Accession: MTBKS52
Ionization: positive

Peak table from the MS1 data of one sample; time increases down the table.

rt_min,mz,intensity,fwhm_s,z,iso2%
2.80,242.151,2.9e1,3,-,-
2.80,185.131,1.9e1,4,-,-
2.81,186.962,2.7e1,5,-,-
2.81,422.162,2.4e1,5,-,-
2.85,346.203,2.0e1,5,-,-
2.87,383.090,2.9e1,3,-,-
2.87,275.022,2.1e1,3,-,-
2.89,189.124,5.3e1,3,-,-
2.89,401.202,1.9e1,3,-,-
2.90,816.406,2.6e1,4,-,-
2.91,363.167,5.4e1,4,-,-
2.92,360.208,5.2e1,3,-,-
2.92,235.146,4.8e1,2,-,-
2.93,335.113,4.8e1,3,-,-
2.93,186.958,2.3e1,10,-,-
2.93,398.036,1.8e1,3,-,-
2.94,243.136,7.4e1,4,-,-
2.94,342.212,5.3e1,3,-,-
2.95,135.101,2.0e1,3,-,-
2.95,470.141,1.9e1,5,-,-
2.95,417.237,1.7e1,3,-,-
2.97,358.196,1.7e1,4,-,-
2.98,229.155,3.5e1,10,-,-
2.99,111.020,2.7e1,23,-,-
3.04,146.059,2.2e1,2,-,-
3.09,501.121,4.1e1,4,-,-
3.12,274.179,2.2e1,3,-,-
3.13,128.954,4.1e1,34,-,-
3.13,157.084,2.9e1,3,-,-
3.15,332.182,4.4e1,3,-,-
3.17,459.219,2.2e1,5,-,-
3.18,130.968,4.7e1,11,-,-
3.19,130.970,4.7e1,6,-,-
3.20,623.204,5.7e1,2,-,-
3.22,146.061,7.5e1,3,-,-
3.22,192.067,2.9e1,3,-,-
3.23,281.100,6.0e1,3,-,-
3.24,249.077,5.9e1,3,-,-
3.25,353.091,7.5e1,3,-,-
3.25,207.068,3.9e1,3,-,-
